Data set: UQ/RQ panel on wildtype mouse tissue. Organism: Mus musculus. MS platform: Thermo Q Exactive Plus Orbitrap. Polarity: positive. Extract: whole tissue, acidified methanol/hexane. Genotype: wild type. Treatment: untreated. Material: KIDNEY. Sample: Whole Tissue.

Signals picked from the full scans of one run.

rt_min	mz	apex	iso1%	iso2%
4.52	634.541	7.8e6	42	11
4.52	768.554	6.2e6	48	19
4.52	689.510	3.9e6	49	-
4.52	788.510	1.9e6	55	-
4.52	679.461	1.8e6	-	-
4.52	738.506	1.7e6	-	-
4.52	600.508	1.5e6	-	-
4.52	764.523	1.4e6	52	23
4.52	655.468	1.4e6	-	-
4.52	667.527	1.2e6	48	-
4.52	623.504	1.2e6	-	-
4.52	974.749	9.8e5	56	24
4.52	972.735	9.5e5	60	-
4.52	760.585	7.7e5	62	27
4.52	846.705	7.7e5	-	-
4.52	766.657	6.8e5	-	-
4.52	601.519	6.8e5	30	-
4.52	800.670	5.1e5	66	-
4.52	749.519	5.0e5	72	-
4.52	792.551	4.9e5	70	-
4.52	796.672	4.8e5	-	-
4.52	815.666	3.6e5	-	-
4.52	758.567	3.5e5	-	-
4.52	728.561	3.2e5	-	-
4.52	826.688	3.2e5	-	-
4.52	808.677	3.1e5	-	-
4.52	956.731	3.1e5	-	-
4.53	810.690	3.6e6	55	17
4.53	806.573	3.4e6	54	17
4.53	786.597	1.6e6	72	-
4.53	776.558	1.6e6	57	33
4.53	752.558	1.6e6	52	27
4.53	643.529	1.5e6	37	-
4.53	792.672	1.3e6	46	15
4.53	744.554	1.0e6	61	-
4.53	739.498	7.4e5	-	-
4.53	790.529	6.5e5	-	-
4.53	681.472	4.5e5	-	-
4.53	630.626	3.8e5	22	-
4.54	830.717	1.1e6	-	-
4.54	941.705	1.0e6	61	28
4.54	967.719	9.7e5	76	38
4.54	783.560	6.8e5	-	-
4.54	809.570	5.7e5	-	-
4.54	818.646	4.4e5	-	-
4.54	607.391	4.4e5	-	-
4.54	608.410	3.5e5	-	-
4.54	725.530	3.5e5	-	-
4.55	832.666	8.8e6	54	18
4.55	691.520	3.8e6	47	-
4.55	852.695	2.0e6	61	-
4.55	996.730	1.6e6	50	18
4.55	994.718	1.4e6	64	-
4.55	822.645	8.7e5	60	-
4.55	881.762	6.5e5	55	31
4.55	868.691	6.4e5	76	30
4.55	848.641	5.7e5	-	-
4.55	824.659	5.3e5	-	-
4.55	837.658	5.3e5	65	40
4.55	907.775	4.9e5	60	-
4.55	850.664	4.8e5	-	-
4.55	905.761	4.7e5	33	-
4.55	937.836	4.1e5	-	-
4.55	817.463	3.3e5	52	-
4.55	825.678	3.2e5	-	-
4.55	625.516	3.1e5	-	-
4.55	876.817	3.1e5	-	-
4.56	679.491	1.3e6	-	-
4.56	674.532	1.1e6	55	-
4.56	686.565	1.0e6	61	-
4.56	879.746	7.6e5	56	-
4.56	669.543	5.4e5	39	-
4.56	648.512	4.9e5	-	-
4.56	911.821	4.8e5	57	-
4.56	817.615	4.6e5	-	-
4.56	795.635	4.4e5	-	-
4.56	707.506	4.4e5	-	-
4.56	703.550	4.4e5	-	-
4.56	874.800	4.1e5	-	-
4.56	718.540	3.6e5	-	-
4.56	763.516	3.2e5	-	-
4.56	909.803	3.2e5	-	-
4.57	665.510	5.7e6	45	-
4.57	705.520	2.1e6	47	-
4.57	660.555	1.8e6	47	14
4.57	700.556	1.2e6	62	27
4.57	677.511	6.6e5	47	-
4.57	681.485	6.2e5	43	-
4.57	717.535	4.6e5	-	-
4.57	615.580	4.0e5	51	-
4.58	719.543	1.0e6	51	-
4.58	699.508	3.7e5	-	-
4.58	820.668	3.5e5	-	-
4.59	693.542	1.0e6	50	-
4.59	939.832	8.5e5	62	-
4.59	759.575	5.1e5	-	-
4.59	791.560	4.1e5	-	-
4.59	603.543	3.8e5	-	-
4.59	937.665	3.7e5	52	-
4.59	963.685	3.0e5	-	-
4.60	961.809	1.3e6	65	17
4.60	785.584	7.9e5	-	-
4.60	733.554	6.1e5	48	-
4.60	923.694	4.7e5	-	-
4.60	949.705	3.8e5	67	-
4.60	669.440	3.4e5	43	-
4.61	731.519	7.2e5	49	-
4.61	726.567	5.3e5	-	-
4.61	727.557	4.8e5	54	-
4.62	851.610	4.2e5	-	-
4.63	649.519	5.7e5	55	-
4.63	627.530	4.5e5	48	-
4.63	667.581	3.3e5	-	-
4.63	644.608	3.2e5	-	-
4.63	850.677	3.2e5	-	-
4.64	615.496	6.4e6	42	10
4.64	641.512	5.8e6	45	12
4.64	924.271	3.3e6	88	77
4.64	636.558	1.4e6	47	12
4.64	610.541	1.2e6	40	9
4.64	601.520	9.2e5	45	-
4.64	929.241	6.8e5	-	-
4.64	619.528	6.6e5	46	-
4.64	931.230	6.6e5	63	25
4.64	930.232	5.1e5	-	-
4.64	631.469	4.6e5	41	23
4.65	691.527	3.6e6	46	-
4.65	686.571	1.0e6	-	-
4.65	705.503	7.2e5	58	-
4.65	701.538	7.2e5	-	-
4.66	655.489	1.1e6	41	45
4.66	676.547	9.5e5	47	-
4.66	650.535	6.7e5	-	-
4.66	629.473	4.9e5	-	-
4.66	790.249	3.7e5	71	60
4.66	624.518	2.9e5	-	-
4.67	707.519	3.5e6	-	-
4.67	702.563	2.2e6	48	-
4.67	723.496	7.0e5	58	-
4.67	699.510	6.5e5	-	-
4.67	925.707	4.4e5	58	-
4.67	951.720	4.4e5	58	-
4.67	728.578	3.1e5	-	-
4.68	623.385	4.3e5	42	-
4.68	849.596	3.9e5	-	-
4.69	685.435	2.3e7	47	12
4.69	701.409	1.9e6	43	17
4.70	663.455	6.7e7	47	12
4.70	708.511	7.1e6	48	13
4.70	736.541	2.6e6	48	-
4.70	750.521	1.9e6	54	22
4.70	726.461	1.6e6	52	12
4.70	607.391	1.3e6	40	10
4.70	833.580	8.7e5	41	-
4.70	832.536	7.5e5	-	-
4.70	762.558	6.5e5	55	-
4.70	722.503	6.2e5	-	-
4.70	663.220	5.0e5	45	-
4.70	663.688	4.7e5	46	-
4.70	807.403	4.5e5	-	-
4.70	732.939	4.2e5	62	-
4.70	806.402	4.0e5	-	-
4.70	808.402	3.7e5	33	-
4.70	706.495	3.5e5	-	-
4.70	836.557	3.1e5	61	27
4.70	712.423	3.0e5	108	-
4.71	680.480	1.5e7	48	12
4.71	731.486	8.3e5	38	-
4.71	798.479	3.0e5	-	-
4.72	793.593	4.0e5	-	-
4.72	947.691	3.2e5	63	-
4.73	921.678	3.7e5	-	-
4.73	819.596	3.3e5	44	-
4.73	812.708	3.0e5	-	-
4.74	667.529	1.3e6	-	-
4.75	834.690	7.6e5	-	-
4.77	733.537	4.2e6	52	29
4.77	728.583	1.8e6	-	-
4.77	729.576	1.2e6	57	-
4.77	749.510	6.4e5	-	-
4.77	759.549	6.1e5	-	-
4.77	760.568	3.2e5	-	-
4.78	835.678	4.6e5	-	-
4.79	643.526	1.8e6	43	11
4.79	617.511	1.5e6	43	15
4.79	833.603	6.1e5	-	-
4.79	603.534	5.7e5	43	-
4.79	851.611	5.5e5	54	-
4.79	923.693	3.7e5	56	-
4.79	788.502	2.9e5	-	-
4.80	709.537	8.1e6	47	13
4.80	704.583	4.2e6	47	13
4.80	683.522	3.8e6	45	9
4.80	657.506	2.5e6	42	16
4.80	678.568	2.0e6	43	11
4.80	652.551	1.2e6	41	-
4.80	725.509	1.2e6	48	22
4.80	855.667	8.6e5	56	-
4.80	881.681	6.0e5	62	-
4.80	699.494	5.8e5	47	-
